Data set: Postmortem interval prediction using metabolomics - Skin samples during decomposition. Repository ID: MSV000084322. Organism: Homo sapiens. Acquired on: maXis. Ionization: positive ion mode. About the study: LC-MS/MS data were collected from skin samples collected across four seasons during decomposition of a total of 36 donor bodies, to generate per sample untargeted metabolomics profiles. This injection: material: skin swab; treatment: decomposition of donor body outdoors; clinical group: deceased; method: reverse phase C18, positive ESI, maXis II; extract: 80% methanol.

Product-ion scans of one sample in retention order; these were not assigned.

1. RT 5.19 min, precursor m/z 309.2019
(95.088,27)|(109.050,18)|(175.107,38)|(182.121,17)|(193.048,33)|(289.193,22)|(291.194,68)|(291.230,17)|(292.149,20)|(292.193,26)|(293.206,46)|(307.171,45)|(307.296,17)|(309.202,100)

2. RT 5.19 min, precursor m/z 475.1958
(149.018,20)|(163.074,100)|(164.100,23)|(223.154,20)|(233.075,32)|(237.080,28)|(255.086,19)|(263.150,24)|(275.173,21)|(295.113,42)|(368.181,19)|(415.211,23)|(459.302,20)|(473.304,21)

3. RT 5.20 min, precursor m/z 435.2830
(119.084,85)|(125.100,53)|(127.025,66)|(136.082,58)|(136.924,45)|(163.103,47)|(181.006,53)|(184.149,48)|(222.098,45)|(231.144,42)|(277.205,45)|(416.212,79)|(417.263,86)|(433.253,100)

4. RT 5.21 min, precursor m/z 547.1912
(149.064,8)|(216.111,7)|(217.133,8)|(218.157,7)|(259.132,8)|(261.108,15)|(263.156,8)|(288.157,9)|(314.150,8)|(337.107,100)|(338.073,9)|(368.327,8)|(545.246,8)|(545.355,13)

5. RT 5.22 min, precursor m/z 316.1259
(105.035,14)|(149.060,100)|(279.228,11)|(280.231,5)

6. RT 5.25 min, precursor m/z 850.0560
(173.102,10)|(189.089,10)|(235.149,11)|(245.117,13)|(320.878,12)|(508.278,10)|(693.968,9)|(726.383,9)|(807.839,13)|(807.882,22)|(807.992,100)|(808.985,9)|(809.004,9)|(850.065,44)

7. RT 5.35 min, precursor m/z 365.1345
(175.101,2)|(190.123,3)|(241.076,2)|(243.095,4)|(245.031,2)|(267.054,3)|(271.178,2)|(279.015,2)|(293.215,3)|(346.274,2)|(363.049,4)|(363.103,4)|(363.141,6)|(365.130,100)

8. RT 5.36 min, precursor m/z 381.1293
(109.100,88)|(149.065,64)|(189.111,85)|(194.152,90)|(195.137,61)|(211.154,84)|(249.164,60)|(283.154,69)|(330.165,71)|(345.288,68)|(348.906,64)|(365.265,100)|(379.149,61)|(379.289,73)

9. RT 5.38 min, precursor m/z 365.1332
(105.064,4)|(159.115,3)|(183.104,3)|(185.011,4)|(192.111,3)|(231.124,3)|(243.095,4)|(243.211,3)|(329.266,5)|(345.319,4)|(348.210,3)|(363.109,4)|(363.252,3)|(365.130,100)

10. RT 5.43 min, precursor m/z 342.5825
(105.035,100)|(106.038,19)|(109.101,7)|(149.059,64)|(150.062,23)|(163.075,43)|(212.981,17)|(215.120,11)|(238.995,15)|(265.008,9)|(283.024,58)|(284.013,8)|(284.035,12)|(325.185,9)

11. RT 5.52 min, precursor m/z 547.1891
(110.071,5)|(233.038,4)|(233.077,14)|(337.028,4)|(337.104,100)|(338.113,20)|(339.093,7)

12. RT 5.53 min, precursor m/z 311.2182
(93.073,23)|(95.056,24)|(137.099,20)|(145.101,18)|(178.952,23)|(182.124,25)|(246.212,20)|(252.190,18)|(293.208,100)|(294.212,31)|(295.184,18)|(295.230,39)|(309.139,31)|(309.204,21)

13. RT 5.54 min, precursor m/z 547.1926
(149.063,4)|(233.076,22)|(245.061,6)|(337.100,100)|(338.109,28)|(339.107,6)|(371.087,4)|(545.160,5)|(545.348,5)

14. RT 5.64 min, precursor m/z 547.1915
(227.125,6)|(233.082,21)|(337.103,100)|(338.108,14)|(339.125,5)|(545.179,5)

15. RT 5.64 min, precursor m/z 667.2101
(193.115,11)|(215.057,14)|(217.157,13)|(233.074,13)|(307.193,12)|(325.227,10)|(337.105,100)|(337.231,11)|(338.115,22)|(338.240,10)|(353.061,16)|(353.088,16)|(353.164,11)|(369.187,11)

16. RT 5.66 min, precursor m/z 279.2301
(92.062,18)|(105.035,17)|(111.123,15)|(121.109,22)|(123.114,18)|(125.129,15)|(135.114,15)|(141.084,23)|(141.130,37)|(195.147,14)|(244.189,16)|(261.200,23)|(261.228,33)|(279.228,100)

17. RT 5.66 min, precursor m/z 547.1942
(105.032,5)|(149.050,5)|(233.073,10)|(337.048,8)|(337.103,100)|(337.229,14)|(338.112,27)|(353.191,5)|(423.135,5)|(545.176,17)|(545.356,5)

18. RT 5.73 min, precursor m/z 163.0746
(105.033,24)|(119.036,4)|(163.073,100)

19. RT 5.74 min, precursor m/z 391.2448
(136.057,49)|(139.105,48)|(171.059,47)|(177.131,46)|(195.046,53)|(234.152,82)|(234.173,44)|(243.042,56)|(287.171,46)|(303.184,45)|(320.201,59)|(329.120,53)|(369.191,100)|(375.170,45)

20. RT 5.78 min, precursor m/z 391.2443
(142.178,6)|(149.064,6)|(149.087,5)|(151.115,6)|(163.070,7)|(221.112,5)|(239.190,5)|(267.175,5)|(276.113,5)|(293.031,6)|(339.162,6)|(349.168,5)|(356.257,7)|(391.248,100)

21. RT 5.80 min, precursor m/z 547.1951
(233.049,5)|(233.078,16)|(337.101,100)|(338.098,19)|(545.167,5)|(545.302,4)

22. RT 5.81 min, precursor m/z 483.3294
(149.057,57)|(158.080,60)|(165.096,64)|(178.171,62)|(202.155,60)|(203.109,62)|(222.104,64)|(233.063,68)|(293.220,60)|(331.232,57)|(427.167,58)|(464.306,56)|(465.314,100)|(466.328,91)

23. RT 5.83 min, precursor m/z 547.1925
(207.091,6)|(233.081,18)|(234.073,6)|(261.070,8)|(261.103,12)|(263.104,7)|(266.914,7)|(335.190,7)|(337.102,100)|(338.108,19)|(342.201,6)|(361.163,7)|(383.126,6)|(545.318,8)

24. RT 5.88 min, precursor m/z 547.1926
(120.084,4)|(177.091,4)|(233.073,22)|(261.110,7)|(336.994,5)|(337.102,100)|(338.104,28)|(349.238,4)|(351.256,5)|(358.124,6)|(393.183,5)|(545.315,5)|(545.355,5)

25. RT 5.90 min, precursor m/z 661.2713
(89.058,9)|(199.175,7)|(291.094,13)|(337.108,49)|(338.092,11)|(345.166,13)|(346.310,9)|(346.336,7)|(347.157,100)|(347.344,8)|(348.161,19)|(349.159,7)|(365.119,22)|(366.137,12)

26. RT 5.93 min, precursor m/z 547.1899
(133.068,6)|(188.151,6)|(233.079,16)|(235.100,6)|(269.189,6)|(319.214,8)|(337.014,6)|(337.052,23)|(337.102,100)|(338.109,13)|(511.400,6)|(540.011,6)|(545.329,9)|(545.398,8)

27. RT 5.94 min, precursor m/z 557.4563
(177.124,63)|(187.141,74)|(223.169,57)|(227.103,55)|(227.174,58)|(279.209,75)|(303.226,72)|(435.152,100)|(435.181,61)|(521.326,60)|(521.401,91)|(539.375,77)|(539.428,74)|(555.181,80)

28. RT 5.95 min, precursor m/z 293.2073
(81.025,14)|(119.068,17)|(141.136,15)|(164.112,18)|(193.124,23)|(224.136,15)|(247.202,15)|(255.117,22)|(257.195,18)|(276.205,14)|(291.133,20)|(291.153,14)|(291.202,12)|(293.207,100)

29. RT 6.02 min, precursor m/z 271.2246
(97.098,23)|(123.115,6)|(126.104,11)|(136.119,16)|(137.132,21)|(154.121,19)|(161.131,27)|(179.143,26)|(187.155,30)|(209.061,21)|(215.046,15)|(235.202,20)|(255.174,20)|(271.223,100)

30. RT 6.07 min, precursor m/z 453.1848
(105.035,7)|(139.128,7)|(175.097,10)|(215.132,8)|(237.130,8)|(273.178,8)|(295.059,15)|(328.119,8)|(394.310,9)|(435.299,8)|(437.345,8)|(450.332,7)|(451.296,9)|(453.188,100)

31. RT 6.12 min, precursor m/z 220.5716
(105.005,22)|(105.033,100)|(135.079,27)|(163.074,86)|(163.840,5)|(164.072,32)|(165.074,8)|(182.962,16)|(203.147,15)|(215.022,32)

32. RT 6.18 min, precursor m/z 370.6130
(105.036,71)|(109.098,7)|(163.052,30)|(163.072,100)|(164.044,7)|(164.077,17)|(253.022,8)|(307.261,11)|(311.069,11)|(324.307,9)|(335.296,15)|(336.296,13)|(353.326,8)|(368.149,15)

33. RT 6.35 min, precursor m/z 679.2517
(261.082,4)|(261.110,14)|(319.217,5)|(337.105,43)|(338.102,15)|(365.132,100)|(366.143,18)|(367.147,7)|(381.129,18)|(382.131,5)|(677.449,5)

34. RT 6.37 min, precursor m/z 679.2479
(337.104,47)|(338.101,5)|(365.133,100)|(366.137,23)|(677.433,6)

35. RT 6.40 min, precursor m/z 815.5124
(133.083,8)|(177.116,6)|(307.168,4)|(335.179,4)|(341.250,6)|(347.173,5)|(365.122,5)|(413.222,4)|(463.279,5)|(471.272,5)|(519.201,5)|(732.472,4)|(813.460,6)|(815.505,100)

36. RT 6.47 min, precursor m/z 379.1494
(95.082,5)|(109.068,6)|(109.101,8)|(129.096,6)|(134.092,5)|(135.065,5)|(171.014,6)|(195.119,8)|(225.147,6)|(243.103,7)|(377.223,6)|(377.253,6)|(377.303,13)|(379.146,100)

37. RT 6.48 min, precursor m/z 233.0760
(107.085,5)|(109.107,8)|(121.101,12)|(135.078,5)|(137.135,11)|(139.074,5)|(149.132,5)|(230.961,3)|(233.075,100)

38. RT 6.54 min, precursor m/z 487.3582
(111.122,1)|(125.126,1)|(132.072,1)|(145.096,1)|(163.078,1)|(187.095,1)|(188.100,1)|(283.177,1)|(297.231,1)|(329.206,1)|(359.208,1)|(485.156,1)|(485.346,11)|(487.359,100)

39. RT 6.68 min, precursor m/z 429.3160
(121.071,3)|(131.086,4)|(171.127,3)|(177.113,5)|(189.054,4)|(239.186,5)|(271.218,3)|(301.091,3)|(383.354,4)|(393.348,4)|(411.367,10)|(412.347,3)|(427.296,3)|(429.317,100)

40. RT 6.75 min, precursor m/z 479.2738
(133.089,18)|(137.002,14)|(191.010,14)|(219.001,55)|(237.011,16)|(283.169,35)|(293.079,16)|(349.129,31)|(350.143,16)|(405.158,15)|(405.207,31)|(465.280,18)|(465.377,100)|(479.279,75)

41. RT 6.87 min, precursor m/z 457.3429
(154.089,3)|(185.114,3)|(203.146,3)|(221.128,2)|(247.142,2)|(275.123,3)|(399.302,3)|(419.346,3)|(438.326,4)|(438.366,3)|(439.382,4)|(455.300,7)|(455.332,4)|(457.342,100)

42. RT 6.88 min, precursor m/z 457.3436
(97.104,4)|(101.057,3)|(117.069,2)|(155.065,3)|(163.077,3)|(189.166,2)|(218.202,3)|(281.254,3)|(327.155,3)|(358.282,3)|(401.273,3)|(455.284,5)|(455.349,8)|(457.338,100)

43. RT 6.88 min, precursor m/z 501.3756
(99.085,59)|(117.096,90)|(176.141,63)|(227.148,57)|(233.164,72)|(261.093,78)|(277.094,55)|(309.226,75)|(375.205,54)|(473.282,54)|(485.311,54)|(499.157,60)|(499.326,100)|(499.357,82)

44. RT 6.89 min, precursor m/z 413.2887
(111.045,5)|(145.103,7)|(159.114,5)|(173.143,5)|(191.193,7)|(193.149,4)|(197.130,4)|(205.159,4)|(286.036,4)|(297.235,4)|(379.289,4)|(379.337,4)|(411.292,7)|(413.291,100)

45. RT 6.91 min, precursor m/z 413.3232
(175.104,3)|(183.063,4)|(214.164,4)|(241.185,4)|(263.252,5)|(266.198,4)|(331.246,4)|(353.328,4)|(367.277,3)|(396.266,4)|(397.316,8)|(397.345,5)|(411.278,4)|(413.320,100)

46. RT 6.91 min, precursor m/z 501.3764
(114.074,5)|(117.087,15)|(121.067,4)|(159.116,4)|(171.103,4)|(175.133,9)|(176.132,4)|(309.164,4)|(349.260,4)|(499.139,4)|(499.252,4)|(499.302,5)|(499.335,4)|(501.375,100)

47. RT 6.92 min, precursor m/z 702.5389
(89.057,13)|(177.111,16)|(183.203,15)|(297.240,13)|(327.306,12)|(337.114,14)|(355.274,18)|(356.291,37)|(365.145,49)|(407.053,14)|(416.255,13)|(685.520,20)|(699.489,20)|(702.541,100)

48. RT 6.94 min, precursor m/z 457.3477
(93.068,2)|(129.097,2)|(133.078,3)|(133.104,2)|(155.107,3)|(177.120,2)|(188.114,3)|(189.158,2)|(211.106,3)|(271.070,4)|(327.150,3)|(439.376,3)|(455.338,14)|(457.351,100)

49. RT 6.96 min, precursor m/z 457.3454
(138.141,3)|(171.068,3)|(185.083,4)|(185.113,3)|(189.023,3)|(227.054,3)|(245.127,3)|(254.068,3)|(271.087,4)|(273.227,4)|(399.229,3)|(437.339,3)|(455.323,6)|(457.346,100)

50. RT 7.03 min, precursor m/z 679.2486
(337.102,42)|(338.107,12)|(365.134,100)|(366.140,21)|(367.144,4)|(677.477,76)

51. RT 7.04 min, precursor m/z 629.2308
(229.167,1)|(243.105,2)|(261.107,19)|(262.110,3)|(287.085,4)|(325.180,2)|(337.102,3)|(409.122,9)|(410.125,4)|(415.296,1)|(507.198,4)|(508.211,3)|(611.350,1)|(629.230,100)

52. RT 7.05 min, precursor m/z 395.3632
(81.071,15)|(133.105,21)|(155.040,15)|(159.109,13)|(161.131,18)|(173.125,21)|(178.120,13)|(195.119,66)|(241.200,31)|(245.222,14)|(377.234,16)|(377.320,100)|(378.315,28)|(379.333,16)

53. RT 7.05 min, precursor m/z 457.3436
(136.089,2)|(180.983,2)|(181.087,2)|(203.090,2)|(223.186,2)|(261.163,2)|(271.050,2)|(271.090,4)|(384.333,3)|(419.305,2)|(437.320,3)|(441.340,3)|(455.309,5)|(457.348,100)

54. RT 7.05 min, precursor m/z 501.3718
(95.050,6)|(115.076,6)|(137.127,4)|(155.092,4)|(170.100,4)|(174.060,5)|(174.083,4)|(183.137,5)|(184.141,5)|(339.208,4)|(425.203,4)|(459.315,4)|(481.294,5)|(501.376,100)

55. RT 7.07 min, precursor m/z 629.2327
(133.093,10)|(243.095,7)|(261.114,24)|(262.108,6)|(287.085,7)|(325.205,6)|(337.108,7)|(338.103,9)|(365.114,5)|(409.124,31)|(410.124,7)|(507.178,5)|(627.390,6)|(629.236,100)

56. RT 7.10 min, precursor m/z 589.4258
(93.071,3)|(95.087,3)|(136.070,3)|(163.071,3)|(173.132,2)|(227.177,3)|(256.257,2)|(337.101,4)|(411.359,3)|(492.339,2)|(586.480,4)|(587.356,3)|(587.443,3)|(589.426,100)

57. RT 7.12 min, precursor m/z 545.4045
(95.015,2)|(99.075,2)|(101.065,3)|(117.076,3)|(117.095,5)|(133.073,2)|(139.022,2)|(215.139,3)|(233.151,2)|(245.136,3)|(337.105,20)|(338.104,2)|(501.318,2)|(545.402,100)

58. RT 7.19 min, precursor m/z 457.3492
(137.067,5)|(175.094,6)|(179.140,6)|(211.094,5)|(272.154,5)|(301.192,6)|(325.296,10)|(437.326,6)|(439.324,11)|(439.355,16)|(440.365,6)|(455.315,9)|(455.351,10)|(457.349,100)

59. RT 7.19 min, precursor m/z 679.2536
(337.034,4)|(337.106,40)|(338.102,7)|(353.260,6)|(365.133,100)|(366.138,26)|(677.468,4)

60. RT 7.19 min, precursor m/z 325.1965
(111.117,7)|(125.094,6)|(129.064,4)|(156.984,5)|(163.151,5)|(186.220,5)|(225.017,4)|(265.240,3)|(291.233,5)|(291.274,3)|(292.278,6)|(307.198,4)|(323.183,4)|(325.197,100)

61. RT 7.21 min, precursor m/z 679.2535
(337.104,46)|(338.104,7)|(365.133,100)|(366.141,17)|(367.151,5)|(677.486,9)

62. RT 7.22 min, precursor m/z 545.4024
(132.109,4)|(193.026,6)|(237.044,5)|(246.162,5)|(251.178,4)|(279.115,6)|(337.022,5)|(337.088,14)|(337.109,16)|(338.107,5)|(344.159,5)|(387.296,7)|(543.326,5)|(545.401,100)

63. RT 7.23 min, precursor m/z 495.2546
(183.116,2)|(211.145,2)|(351.285,2)|(383.089,3)|(383.137,4)|(439.151,2)|(439.194,21)|(440.201,7)|(457.373,2)|(479.399,8)|(493.261,3)|(493.322,7)|(493.414,2)|(495.257,100)

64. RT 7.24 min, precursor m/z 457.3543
(129.084,54)|(150.135,58)|(175.095,53)|(183.107,64)|(203.184,80)|(218.203,56)|(233.041,97)|(253.065,80)|(276.269,51)|(327.144,100)|(437.343,52)|(438.316,52)|(455.320,79)|(455.359,91)

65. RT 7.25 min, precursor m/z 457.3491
(149.134,5)|(183.100,4)|(193.183,4)|(205.024,4)|(207.065,4)|(215.020,9)|(271.086,4)|(327.136,4)|(395.335,9)|(397.380,4)|(410.348,4)|(455.297,6)|(455.326,6)|(457.351,100)

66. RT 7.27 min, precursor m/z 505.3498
(101.065,43)|(109.105,48)|(121.066,45)|(155.060,48)|(292.205,43)|(297.242,57)|(305.150,75)|(374.116,46)|(377.208,52)|(377.330,51)|(390.057,46)|(502.359,84)|(503.287,49)|(503.393,100)

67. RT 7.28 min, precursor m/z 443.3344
(86.099,60)|(169.102,84)|(178.126,87)|(179.066,76)|(182.111,62)|(201.163,68)|(233.078,99)|(266.220,63)|(409.339,65)|(409.364,91)|(423.339,73)|(424.344,70)|(427.338,69)|(441.277,100)

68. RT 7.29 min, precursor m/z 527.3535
(142.117,10)|(227.113,11)|(229.078,12)|(237.045,10)|(254.141,11)|(319.200,10)|(399.170,13)|(406.252,12)|(467.354,20)|(489.313,12)|(493.359,10)|(494.352,10)|(525.415,12)|(527.356,100)

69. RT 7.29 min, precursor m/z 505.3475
(101.061,6)|(109.100,7)|(163.066,6)|(175.032,9)|(189.120,11)|(231.191,7)|(241.196,6)|(297.222,6)|(305.155,7)|(371.215,8)|(467.353,6)|(502.399,7)|(503.349,6)|(505.349,100)

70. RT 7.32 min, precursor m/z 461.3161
(167.062,7)|(173.083,14)|(186.085,7)|(251.082,9)|(262.109,8)|(301.224,7)|(333.281,11)|(422.354,13)|(423.335,7)|(440.347,16)|(443.326,11)|(458.366,18)|(459.346,21)|(461.321,100)

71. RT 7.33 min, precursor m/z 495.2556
(101.059,17)|(283.161,29)|(385.103,26)|(385.136,20)|(386.155,25)|(437.347,24)|(441.173,17)|(441.211,28)|(448.324,19)|(479.386,69)|(480.396,24)|(493.312,18)|(493.349,19)|(495.255,100)

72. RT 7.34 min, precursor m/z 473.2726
(184.997,17)|(201.094,15)|(261.106,18)|(269.081,16)|(281.241,17)|(317.126,19)|(317.156,24)|(344.150,15)|(373.219,27)|(453.298,18)|(453.352,15)|(470.329,14)|(471.331,100)|(473.278,32)

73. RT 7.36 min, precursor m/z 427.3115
(95.088,7)|(129.043,7)|(161.131,7)|(215.171,9)|(251.175,8)|(271.210,10)|(297.221,7)|(313.212,9)|(381.319,7)|(399.365,7)|(411.331,9)|(411.453,9)|(425.262,8)|(427.311,100)

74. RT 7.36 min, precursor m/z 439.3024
(83.063,18)|(111.046,18)|(133.086,17)|(159.087,15)|(177.151,12)|(219.168,12)|(246.225,12)|(275.288,13)|(279.177,12)|(279.221,15)|(279.268,13)|(421.214,14)|(422.310,14)|(439.305,100)

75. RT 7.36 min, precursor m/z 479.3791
(133.088,50)|(151.107,51)|(175.147,53)|(203.182,58)|(326.143,46)|(425.335,48)|(437.303,52)|(443.355,100)|(444.355,45)|(445.347,56)|(461.351,62)|(463.355,65)|(477.347,63)|(479.379,77)

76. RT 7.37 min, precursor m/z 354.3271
(95.084,35)|(118.089,34)|(131.092,54)|(167.142,38)|(193.157,39)|(213.212,40)|(225.170,35)|(301.291,38)|(319.309,54)|(331.309,39)|(332.293,38)|(336.305,35)|(336.344,55)|(354.323,100)

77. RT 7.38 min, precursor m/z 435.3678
(155.144,73)|(179.041,72)|(195.126,85)|(211.137,75)|(217.189,68)|(223.091,74)|(247.168,67)|(249.138,79)|(297.248,67)|(399.342,74)|(400.289,69)|(417.306,100)|(419.351,83)|(433.321,78)

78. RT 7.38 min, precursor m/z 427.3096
(123.037,69)|(135.085,65)|(201.035,61)|(233.175,69)|(241.154,60)|(254.230,63)|(257.147,72)|(283.210,59)|(295.223,91)|(313.174,56)|(368.174,75)|(407.347,61)|(411.312,62)|(425.324,100)

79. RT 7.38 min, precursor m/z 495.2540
(117.091,27)|(214.163,33)|(223.081,30)|(237.097,32)|(277.216,100)|(295.217,60)|(311.269,27)|(365.159,37)|(365.185,56)|(368.318,26)|(378.286,29)|(493.258,40)|(493.331,48)|(495.260,80)

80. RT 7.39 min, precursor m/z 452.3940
(95.091,25)|(103.074,31)|(109.056,29)|(133.076,22)|(165.130,30)|(174.104,23)|(193.164,24)|(195.122,37)|(239.145,23)|(387.295,21)|(417.361,42)|(435.299,30)|(435.347,100)|(436.313,26)

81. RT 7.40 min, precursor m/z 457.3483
(105.034,49)|(111.080,35)|(125.058,42)|(149.032,52)|(178.169,39)|(199.139,45)|(272.155,43)|(359.274,53)|(373.229,41)|(423.293,45)|(437.344,63)|(441.323,55)|(441.381,39)|(455.344,100)

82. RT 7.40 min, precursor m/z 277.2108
(151.111,16)|(243.198,24)|(273.100,14)|(275.243,21)|(277.212,100)

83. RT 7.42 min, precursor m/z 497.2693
(171.111,6)|(217.192,12)|(277.195,17)|(278.222,11)|(295.224,35)|(297.229,6)|(385.136,9)|(427.212,6)|(437.357,9)|(441.173,7)|(441.216,9)|(495.242,11)|(495.373,6)|(497.272,100)

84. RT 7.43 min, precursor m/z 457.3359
(105.040,14)|(133.034,16)|(149.059,15)|(171.083,14)|(187.029,12)|(245.164,20)|(246.122,12)|(253.081,18)|(437.343,30)|(441.187,13)|(441.350,14)|(455.265,16)|(455.352,34)|(457.336,100)

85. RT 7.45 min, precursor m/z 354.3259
(95.022,46)|(121.104,39)|(123.080,66)|(161.126,41)|(179.176,37)|(181.165,35)|(197.081,57)|(235.966,40)|(251.273,42)|(300.104,34)|(331.302,100)|(335.297,41)|(336.321,62)|(352.125,51)

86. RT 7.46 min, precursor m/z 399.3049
(109.103,16)|(119.087,21)|(149.063,17)|(149.131,21)|(151.102,18)|(163.089,20)|(173.140,22)|(177.130,16)|(341.272,15)|(380.317,22)|(383.335,22)|(397.275,18)|(397.302,16)|(399.305,100)

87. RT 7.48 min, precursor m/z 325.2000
(83.089,100)|(137.134,45)|(210.130,53)|(223.210,62)|(279.208,41)|(291.269,36)|(310.240,44)|(313.212,49)|(323.312,20)

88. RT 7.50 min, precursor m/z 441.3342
(167.108,21)|(171.077,27)|(191.168,23)|(211.134,21)|(214.168,24)|(270.242,20)|(277.182,22)|(279.239,22)|(293.212,28)|(422.325,23)|(423.259,29)|(423.314,57)|(424.287,23)|(441.335,100)

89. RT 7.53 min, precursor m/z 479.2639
(89.065,5)|(95.090,6)|(133.084,5)|(163.114,6)|(197.991,6)|(235.172,5)|(377.193,6)|(405.311,5)|(413.329,7)|(423.181,9)|(423.203,10)|(477.301,6)|(477.336,10)|(479.257,100)

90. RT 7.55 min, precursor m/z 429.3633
(109.108,40)|(129.050,27)|(207.108,31)|(255.187,30)|(283.244,28)|(333.258,33)|(383.314,31)|(395.368,27)|(396.341,34)|(411.318,28)|(411.355,35)|(412.366,37)|(427.286,100)|(427.329,67)

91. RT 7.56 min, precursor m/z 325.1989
(125.093,4)|(137.127,5)|(139.989,6)|(161.130,4)|(194.072,5)|(196.121,3)|(231.210,2)|(265.180,5)|(279.160,7)|(283.248,6)|(289.184,5)|(307.313,5)|(325.197,100)
